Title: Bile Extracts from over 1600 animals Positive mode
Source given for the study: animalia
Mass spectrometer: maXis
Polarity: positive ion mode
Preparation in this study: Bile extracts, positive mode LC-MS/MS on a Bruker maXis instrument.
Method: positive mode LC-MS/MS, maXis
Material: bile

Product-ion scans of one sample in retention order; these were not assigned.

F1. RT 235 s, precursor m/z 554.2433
{"peak_mz": [168.0063, 173.0613, 216.0640, 235.1492, 253.1910, 316.0775, 316.9741, 337.2583, 407.0601, 487.1703, 488.1823, 500.1450, 500.2202, 505.1765, 513.3500, 518.2245, 519.2305, 520.2109, 536.1867, 536.2302, 537.2419, 538.2424, 539.2387, 541.2449, 554.2476],
 "rel": [3, 4, 3, 3, 3, 3, 3, 3, 4, 7, 4, 5, 10, 5, 3, 17, 5, 4, 11, 21, 4, 3, 3, 3, 100]}

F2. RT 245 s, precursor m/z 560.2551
{"peak_mz": [107.0890, 185.1410, 199.1530, 202.1142, 302.0613, 468.3058, 480.1947, 498.6555, 502.2223, 524.2327, 525.2134, 536.2297, 555.2432, 558.2368, 558.3445, 560.2608],
 "rel": [5, 6, 5, 5, 5, 5, 5, 5, 5, 10, 6, 6, 5, 15, 5, 100]}

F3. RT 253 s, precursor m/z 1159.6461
{"peak_mz": [126.0279, 339.2751, 464.2831, 465.2833, 466.2943, 467.3006, 468.2910, 482.2897, 483.2954, 500.3095],
 "rel": [4, 5, 100, 26, 72, 20, 5, 21, 9, 4]}

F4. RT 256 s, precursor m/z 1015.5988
{"peak_mz": [337.2527, 462.2660, 463.2717, 464.2738, 480.2780, 481.2794, 482.2834, 498.2879, 499.2920, 516.2982],
 "rel": [15, 100, 28, 19, 39, 13, 5, 21, 7, 7]}

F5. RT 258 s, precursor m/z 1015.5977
{"peak_mz": [126.0231, 337.2552, 462.2674, 463.2731, 464.2790, 480.2766, 481.2777, 482.2861, 483.2824, 498.2869, 502.2628, 516.2967, 520.2590, 538.2801],
 "rel": [4, 8, 28, 8, 10, 100, 33, 11, 5, 14, 4, 7, 6, 4]}

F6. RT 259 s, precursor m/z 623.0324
{"peak_mz": [287.9511, 289.9445, 290.9291, 291.9415, 329.9598, 331.9556, 351.9591, 353.9573, 373.9654, 393.9696, 395.9667, 413.9748, 415.9721, 455.9872, 457.9833, 475.9940, 477.9907, 478.9823, 540.0063, 541.0090, 558.0173, 559.0167, 623.0303],
 "rel": [5, 7, 5, 4, 5, 12, 10, 5, 5, 23, 5, 15, 13, 21, 6, 23, 42, 5, 100, 13, 37, 5, 97]}

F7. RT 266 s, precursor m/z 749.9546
{"peak_mz": [464.2809, 465.2841, 466.2831, 482.2904],
 "rel": [100, 29, 9, 12]}

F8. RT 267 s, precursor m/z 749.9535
{"peak_mz": [339.2673, 464.2808, 465.2850, 466.2821, 482.2914],
 "rel": [4, 100, 31, 9, 12]}

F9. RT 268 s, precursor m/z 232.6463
{"peak_mz": [95.0882, 105.0753, 107.0899, 108.0161, 109.1040, 119.0897, 126.0250, 128.0235, 133.1039, 135.1182, 143.0892, 145.1042, 147.1194, 148.1236, 149.1325, 157.1028, 159.1183, 161.1357, 162.1394, 169.1037, 173.1347, 175.1488, 185.1362, 187.1506, 189.1662, 199.1503, 201.1658, 211.1596],
 "rel": [9, 16, 18, 20, 7, 21, 100, 8, 13, 8, 8, 17, 22, 8, 6, 6, 22, 16, 7, 6, 11, 7, 10, 10, 6, 15, 12, 6]}

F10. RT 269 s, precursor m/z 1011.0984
{"peak_mz": [464.2814, 465.2876, 466.2849, 482.2939, 483.2980, 500.3028, 501.3060, 504.2728, 522.2852, 523.2889, 524.2874, 999.6047, 1000.6086],
 "rel": [100, 26, 8, 37, 13, 17, 4, 9, 88, 29, 10, 9, 4]}

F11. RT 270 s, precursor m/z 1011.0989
{"peak_mz": [464.2808, 465.2858, 466.2811, 482.2930, 483.2953, 500.3021, 501.3076, 504.2765, 522.2845, 523.2889, 524.2847, 999.6011, 1000.6068],
 "rel": [100, 30, 9, 40, 15, 19, 5, 10, 89, 31, 9, 7, 5]}

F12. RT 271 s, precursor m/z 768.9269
{"peak_mz": [339.2635, 464.2823, 465.2851, 466.2798, 482.2961, 502.2323, 522.2879],
 "rel": [7, 100, 29, 10, 6, 8, 8]}

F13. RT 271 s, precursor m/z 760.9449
{"peak_mz": [464.2809, 465.2840, 466.2878, 482.2897, 486.2672, 487.2701, 504.2758, 505.2763, 522.2835, 523.2859, 524.2888],
 "rel": [100, 23, 9, 11, 22, 7, 26, 8, 51, 16, 5]}

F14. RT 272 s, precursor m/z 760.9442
{"peak_mz": [464.1924, 464.2806, 465.2858, 466.2846, 482.2935, 486.2657, 487.2687, 504.2747, 505.2803, 522.2864, 523.2895, 524.2881],
 "rel": [7, 100, 31, 8, 14, 29, 8, 26, 8, 57, 19, 5]}

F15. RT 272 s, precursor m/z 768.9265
{"peak_mz": [339.2645, 464.1862, 464.2814, 465.2851, 466.2814, 482.3046, 502.2318, 522.2883],
 "rel": [6, 5, 100, 32, 9, 6, 8, 7]}

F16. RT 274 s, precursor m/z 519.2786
{"peak_mz": [126.0231, 135.1195, 147.1181, 148.0051, 149.1343, 161.1347, 163.1508, 175.1500, 177.1290, 201.1643, 208.0634, 215.1812, 288.1296, 302.1442, 314.1435, 321.2610, 339.2706, 340.2714, 342.1732, 382.2058, 464.2816, 465.2809, 466.2753, 486.2631, 487.2689, 502.2306, 503.2257, 504.2798],
 "rel": [13, 6, 5, 65, 5, 12, 6, 9, 5, 21, 15, 10, 10, 6, 5, 9, 20, 6, 5, 9, 100, 38, 11, 89, 13, 65, 17, 19]}

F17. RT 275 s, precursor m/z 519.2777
{"peak_mz": [126.0256, 148.0063, 149.1357, 161.1368, 163.1529, 175.1492, 189.1239, 201.1674, 208.0649, 215.1796, 229.1982, 288.1261, 302.1413, 314.1421, 321.2614, 339.2665, 340.2734, 354.1700, 361.2529, 382.2049, 464.2821, 465.2842, 466.2767, 486.2634, 487.2683, 502.2293, 503.2349, 504.2745],
 "rel": [13, 63, 6, 5, 6, 11, 5, 23, 12, 9, 5, 6, 5, 6, 7, 16, 8, 5, 7, 6, 97, 32, 8, 100, 9, 66, 24, 21]}

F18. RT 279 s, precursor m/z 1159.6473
{"peak_mz": [464.2011, 464.2822, 465.2852, 466.2964, 467.3016, 468.2932, 482.2939, 483.2960, 484.3055, 485.3044, 500.2988, 642.3282],
 "rel": [5, 72, 22, 100, 29, 6, 15, 6, 14, 6, 4, 9]}

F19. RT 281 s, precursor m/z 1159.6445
{"peak_mz": [126.0269, 341.2769, 464.1909, 464.2783, 465.2812, 466.2985, 467.3022, 468.2920, 482.2919, 483.3063, 484.3097, 485.3047, 500.2985, 642.3348],
 "rel": [6, 6, 9, 100, 27, 88, 20, 8, 19, 7, 22, 10, 7, 11]}

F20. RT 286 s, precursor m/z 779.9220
{"peak_mz": [201.1569, 339.2606, 340.2678, 464.2099, 464.2782, 465.2859, 466.1724, 466.2987, 482.2962, 486.2635, 487.2075, 487.2796, 504.2348, 504.2737, 505.2756, 505.3012, 506.2661, 518.1989, 519.2108, 522.2160, 522.2903, 523.2973, 538.1823, 538.2561, 539.2463, 544.2743, 545.2689, 546.2197],
 "rel": [5, 14, 5, 7, 100, 30, 7, 6, 24, 12, 7, 12, 7, 27, 5, 7, 5, 7, 8, 9, 38, 5, 6, 14, 6, 19, 6, 6]}

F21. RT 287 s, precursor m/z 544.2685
{"peak_mz": [104.1077, 157.1117, 159.1149, 242.0064, 408.6519, 462.3201, 493.8494, 509.2506, 516.1960, 523.2380, 524.2453, 526.2555, 527.2626, 538.2437, 540.2133, 541.2546, 542.2472, 544.2646],
 "rel": [3, 3, 3, 5, 3, 5, 3, 4, 3, 3, 6, 17, 4, 3, 3, 5, 11, 100]}

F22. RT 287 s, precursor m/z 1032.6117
{"peak_mz": [399.3174, 400.3302, 417.3326, 464.2100, 464.2808, 465.2852, 466.2793, 482.2871, 483.2975, 486.2635, 500.3016, 502.2288, 504.2625, 504.2858, 522.2845, 523.2801, 544.2678, 965.5001],
 "rel": [8, 5, 5, 8, 100, 32, 8, 16, 6, 8, 6, 6, 4, 5, 17, 4, 12, 9]}

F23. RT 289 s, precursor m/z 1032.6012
{"peak_mz": [417.3440, 464.2828, 465.2786, 466.2798, 478.2562, 480.2850, 482.2934, 483.2859, 483.3119, 484.2749, 497.2918, 500.3055, 501.3015, 501.3300, 504.2693, 517.3016, 522.2814, 523.2869, 524.2836, 544.2115, 544.2731, 952.6647, 1001.5605, 1023.5670],
 "rel": [10, 100, 25, 11, 5, 6, 47, 7, 7, 6, 5, 24, 6, 5, 6, 5, 37, 11, 6, 4, 11, 4, 6, 5]}

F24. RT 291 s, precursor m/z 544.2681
{"peak_mz": [115.0486, 126.0552, 145.1081, 146.1194, 199.0670, 201.1509, 242.0597, 261.0884, 262.0240, 353.1917, 374.2700, 410.1684, 423.2896, 524.2399, 526.2658, 527.2442, 541.2151, 542.1773, 542.2532, 544.2665],
 "rel": [3, 3, 3, 3, 4, 3, 6, 3, 3, 4, 4, 4, 4, 3, 5, 4, 4, 5, 8, 100]}

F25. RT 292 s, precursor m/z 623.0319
{"peak_mz": [269.9349, 287.9497, 289.9460, 290.9283, 291.9389, 329.9606, 331.9539, 333.9486, 351.9606, 353.9600, 354.9455, 393.9713, 395.9705, 413.9764, 415.9694, 455.9894, 457.9833, 475.9945, 477.9890, 540.0065, 541.0099, 558.0186, 559.0239, 623.0353],
 "rel": [4, 4, 9, 4, 4, 5, 11, 6, 8, 6, 4, 25, 5, 18, 13, 20, 7, 23, 38, 100, 14, 36, 5, 87]}

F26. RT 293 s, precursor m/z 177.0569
{"peak_mz": [121.0327, 122.0430, 149.0262, 150.0319],
 "rel": [50, 5, 100, 19]}

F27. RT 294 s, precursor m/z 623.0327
{"peak_mz": [269.9337, 287.9536, 289.9430, 290.9243, 291.9401, 309.9532, 311.9542, 329.9628, 331.9520, 333.9486, 351.9561, 353.9528, 393.9729, 395.9590, 413.9757, 415.9715, 455.9896, 457.9873, 475.9965, 477.9910, 478.9856, 540.0054, 541.0101, 558.0182, 623.0303],
 "rel": [5, 4, 8, 5, 5, 4, 4, 5, 12, 4, 7, 5, 22, 4, 15, 12, 18, 6, 22, 40, 5, 100, 15, 36, 100]}

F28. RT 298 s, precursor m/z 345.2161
{"peak_mz": [123.0591, 146.0632, 147.0596, 160.0639, 161.0732, 162.0583, 170.0581, 172.0427, 184.0758, 185.0783, 186.0836, 187.0865, 199.0859, 201.0649, 202.0882, 205.0633, 206.0686, 207.0779, 215.0861, 216.0641, 219.0775, 220.0851, 284.1988, 285.1967, 286.1976, 327.2149, 328.1969, 345.2147],
 "rel": [7, 40, 33, 5, 12, 9, 4, 12, 19, 10, 6, 7, 5, 7, 5, 9, 25, 7, 5, 8, 21, 4, 44, 100, 18, 4, 4, 29]}

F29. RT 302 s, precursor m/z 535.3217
{"peak_mz": [95.0918, 105.0760, 109.1032, 135.1190, 149.1348, 159.0313, 177.0355, 184.0705, 187.1478, 195.1363, 199.1463, 213.1629, 215.1644, 223.1719, 229.2023, 245.2261, 323.2748, 324.2761, 339.2700, 341.2913, 357.2890, 359.2528, 359.2966, 381.2929, 381.3247, 399.3181, 502.2210, 520.2510],
 "rel": [24, 19, 40, 29, 41, 100, 24, 80, 39, 32, 51, 38, 19, 18, 24, 20, 67, 20, 22, 46, 29, 19, 25, 24, 22, 25, 34, 46]}

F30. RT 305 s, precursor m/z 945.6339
{"peak_mz": [141.0246, 161.1346, 163.1498, 189.1656, 203.1729, 205.1564, 221.1520, 247.1640, 323.2690, 339.2374, 339.2684, 340.2750, 341.2872, 356.2951, 357.2135, 357.2784, 358.2836, 359.2941, 360.2939, 374.3015],
 "rel": [10, 8, 5, 6, 5, 4, 6, 4, 5, 6, 10, 6, 7, 38, 6, 100, 21, 31, 7, 5]}

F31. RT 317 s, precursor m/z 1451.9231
{"peak_mz": [466.2970, 467.3008, 468.2953, 484.3095, 485.3067, 967.6175, 968.6163, 969.6251],
 "rel": [100, 33, 11, 32, 8, 34, 21, 9]}

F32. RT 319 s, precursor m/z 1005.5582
{"peak_mz": [341.2853, 342.2839, 401.3486, 402.3509, 464.2896, 466.2276, 466.2994, 467.3026, 468.2947, 481.2890, 482.3043, 486.2550, 488.2776, 489.2744, 504.2503, 506.2812, 507.2938, 508.2832, 522.2828, 523.2839, 524.2832, 528.2675, 529.2678, 629.2571, 969.5414, 970.5381, 971.5401, 972.5395],
 "rel": [11, 11, 21, 13, 23, 11, 85, 51, 17, 19, 10, 12, 49, 15, 29, 55, 30, 11, 31, 13, 11, 38, 13, 13, 100, 67, 25, 11]}

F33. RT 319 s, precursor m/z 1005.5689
{"peak_mz": [126.0260, 341.2754, 401.3348, 466.2994, 467.2985, 468.2977, 481.3038, 486.2366, 486.2698, 488.2715, 489.2789, 504.2444, 505.2583, 506.2893, 507.3008, 508.2844, 522.2167, 522.2855, 523.2694, 528.2275, 528.2736, 544.2734, 873.4501, 969.4084, 969.5339, 970.5402, 971.5312, 1005.5610],
 "rel": [16, 17, 17, 97, 52, 19, 17, 16, 16, 63, 17, 40, 15, 70, 21, 13, 15, 58, 16, 16, 35, 16, 11, 11, 100, 74, 38, 12]}

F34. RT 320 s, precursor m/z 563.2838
{"peak_mz": [148.0027, 199.0246, 504.2444, 505.2428, 522.2516, 523.2557, 524.2563, 525.2510, 526.2917, 527.2953, 528.3195, 540.0848, 540.2645, 541.1998, 541.2679, 542.2700, 545.2630],
 "rel": [7, 5, 20, 8, 83, 23, 10, 5, 25, 7, 4, 4, 100, 4, 50, 9, 9]}

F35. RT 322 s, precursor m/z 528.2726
{"peak_mz": [119.0912, 135.1198, 162.0405, 169.1253, 175.1460, 418.3080, 427.1707, 437.2014, 438.1932, 520.2344, 526.2509, 528.2721],
 "rel": [3, 4, 2, 3, 2, 2, 2, 11, 5, 3, 4, 100]}

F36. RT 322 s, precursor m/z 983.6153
{"peak_mz": [201.1690, 464.2036, 464.2838, 465.2830, 466.2903, 467.2819, 482.2935, 488.2899, 506.2876],
 "rel": [5, 8, 100, 26, 41, 11, 8, 4, 9]}

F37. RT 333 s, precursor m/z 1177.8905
{"peak_mz": [339.2651, 357.2773, 358.2809, 375.2872],
 "rel": [4, 100, 27, 12]}

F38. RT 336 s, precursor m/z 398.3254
{"peak_mz": [97.1062, 102.9715, 107.0897, 111.1210, 115.1127, 121.1067, 134.9973, 135.1212, 143.0957, 144.1038, 161.1309, 163.1532, 171.0697, 177.1655, 184.0701, 196.2229, 197.1289, 202.1199, 213.1637, 219.2131, 236.1399, 237.2213, 238.2253, 263.9202, 269.1599, 339.2416, 359.3068, 398.3235],
 "rel": [12, 8, 16, 8, 6, 23, 8, 9, 6, 18, 6, 8, 13, 6, 10, 9, 6, 6, 9, 9, 6, 13, 6, 6, 6, 31, 6, 100]}

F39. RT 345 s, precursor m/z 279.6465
{"peak_mz": [104.1126, 105.0746, 112.9939, 125.0041, 131.0020, 136.9344, 148.9910, 149.0169, 154.9316, 162.9476, 163.0196, 167.0235, 172.9531, 181.0279, 184.0738, 185.0842, 190.9644, 192.9567, 210.9679, 216.9800, 224.1098, 228.9758, 234.9895, 240.1038, 244.0242, 246.9894, 254.9961, 258.0478],
 "rel": [31, 4, 11, 13, 8, 4, 5, 21, 4, 5, 4, 8, 8, 9, 100, 8, 23, 7, 7, 28, 5, 19, 5, 16, 6, 13, 7, 8]}

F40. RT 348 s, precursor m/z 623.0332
{"peak_mz": [269.9382, 289.9390, 290.9276, 291.9376, 309.9485, 311.9448, 329.9584, 331.9543, 333.9522, 351.9611, 352.9474, 353.9561, 393.9679, 395.9693, 413.9750, 415.9701, 455.9847, 457.9837, 475.9919, 477.9875, 478.9950, 540.0070, 541.0073, 558.0171, 623.0298],
 "rel": [6, 8, 8, 5, 4, 4, 5, 13, 5, 11, 4, 5, 22, 6, 11, 14, 19, 6, 23, 34, 4, 100, 10, 41, 92]}

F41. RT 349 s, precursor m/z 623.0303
{"peak_mz": [125.9967, 247.9405, 269.9397, 289.9373, 291.9406, 311.9460, 331.9534, 333.9467, 351.9554, 353.9575, 373.9656, 393.9701, 395.9751, 413.9759, 415.9697, 455.9871, 457.9812, 475.9919, 477.9882, 478.9934, 540.0063, 541.0154, 558.0152, 559.0243, 623.0315],
 "rel": [4, 4, 4, 6, 4, 5, 13, 4, 7, 4, 6, 23, 6, 14, 13, 18, 8, 26, 41, 8, 100, 13, 38, 5, 97]}

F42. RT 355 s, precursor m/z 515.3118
{"peak_mz": [104.1118, 146.9842, 184.0704, 313.2725, 383.3242, 459.2480, 460.2496, 478.3250],
 "rel": [42, 13, 8, 24, 4, 100, 11, 6]}

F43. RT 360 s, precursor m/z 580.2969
{"peak_mz": [142.9401, 162.1282, 175.1401, 184.0802, 190.9534, 208.9629, 213.9705, 236.9885, 273.0349, 475.2157, 477.3403, 520.2303, 521.2164, 521.2653, 522.2742, 538.2588, 539.2086, 539.2731, 540.2798, 541.2693, 556.2538, 557.2774, 558.1941, 558.2856, 559.2807, 575.2770, 575.3001, 576.2885],
 "rel": [5, 4, 4, 9, 8, 9, 5, 4, 5, 5, 6, 4, 7, 10, 7, 9, 7, 39, 6, 9, 4, 100, 4, 33, 10, 13, 14, 6]}

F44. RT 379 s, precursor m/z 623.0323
{"peak_mz": [125.9956, 269.9377, 287.9449, 289.9423, 290.9368, 291.9437, 309.9488, 329.9583, 331.9539, 351.9640, 353.9549, 373.9533, 391.9792, 393.9697, 395.9683, 413.9738, 415.9763, 455.9861, 457.9816, 475.9892, 477.9882, 478.9927, 493.9998, 540.0044, 541.0074, 558.0162, 559.0226, 623.0301],
 "rel": [6, 7, 6, 8, 5, 4, 6, 6, 16, 9, 6, 5, 6, 24, 8, 14, 13, 24, 6, 25, 41, 5, 5, 100, 13, 35, 5, 97]}

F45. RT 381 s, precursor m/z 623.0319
{"peak_mz": [204.9782, 206.9736, 245.9392, 269.9398, 287.9502, 289.9424, 290.9297, 291.9376, 331.9547, 333.9498, 351.9565, 353.9595, 393.9659, 413.9726, 415.9695, 416.9541, 455.9920, 457.9770, 475.9922, 477.9892, 478.9815, 539.9083, 540.0071, 541.0134, 558.0175, 623.0320],
 "rel": [5, 4, 5, 4, 7, 7, 5, 5, 15, 5, 8, 6, 23, 14, 14, 5, 19, 6, 19, 47, 5, 7, 100, 12, 32, 93]}

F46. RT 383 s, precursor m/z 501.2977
{"peak_mz": [126.0270, 159.1175, 161.1357, 164.0141, 175.1420, 184.0776, 194.9819, 201.1670, 208.0711, 215.1846, 302.1371, 339.2600, 341.2673, 341.3020, 356.1911, 433.2474, 443.1876, 443.2483, 444.2189, 451.2680, 452.2686, 461.2645, 462.2657, 464.2865, 465.2780, 466.2838, 477.2337],
 "rel": [11, 5, 7, 5, 4, 7, 5, 9, 5, 7, 8, 5, 11, 28, 5, 7, 5, 12, 4, 5, 5, 100, 8, 19, 6, 4, 7]}

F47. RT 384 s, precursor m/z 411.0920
{"peak_mz": [163.0055, 167.0463, 184.0742, 209.0198, 223.0605, 224.0314, 224.0692, 225.0469, 226.0460, 227.0461, 264.2694, 282.9988, 301.0567, 302.0273, 371.1691, 376.3322, 411.0909],
 "rel": [2, 3, 6, 3, 4, 3, 2, 5, 4, 7, 5, 3, 2, 3, 3, 2, 100]}

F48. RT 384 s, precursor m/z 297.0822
{"peak_mz": [149.0157, 225.0443, 226.0485, 227.0221, 247.0187, 265.0163, 266.9990, 267.9984, 268.9916, 281.0161, 281.0536, 283.0318, 284.0276, 285.0315],
 "rel": [4, 37, 8, 8, 5, 6, 66, 16, 7, 5, 17, 100, 26, 19]}

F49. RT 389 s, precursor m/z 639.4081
{"peak_mz": [95.0869, 125.1017, 184.0736, 199.0304, 200.0013, 243.1182, 244.1148, 252.2670, 264.2630, 313.2722, 403.9301, 451.2763, 534.9720, 556.4765, 637.1254, 639.4070],
 "rel": [4, 6, 15, 3, 4, 3, 3, 3, 6, 4, 4, 3, 3, 5, 3, 100]}

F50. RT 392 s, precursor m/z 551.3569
{"peak_mz": [104.1128, 128.0482, 184.0766, 205.1247, 259.1135, 287.1593, 300.0372, 367.3146, 413.8106, 434.1651, 438.3216, 461.2197, 462.2818, 533.3362, 551.3575],
 "rel": [28, 6, 53, 7, 6, 6, 5, 5, 8, 5, 5, 5, 6, 5, 100]}

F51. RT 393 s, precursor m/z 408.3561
{"peak_mz": [95.0905, 104.1110, 109.0913, 125.0033, 128.0847, 157.0375, 163.1535, 184.0270, 184.0754, 223.0690, 225.0318, 225.0458, 226.0414, 264.2618, 265.2721, 283.0453, 295.3186, 299.0631, 305.2965, 349.3378, 361.3243, 374.3096, 376.3277, 377.3406, 378.3572, 408.3588],
 "rel": [8, 8, 7, 8, 5, 5, 5, 4, 100, 9, 11, 12, 7, 36, 10, 7, 6, 6, 7, 4, 5, 6, 68, 22, 7, 8]}
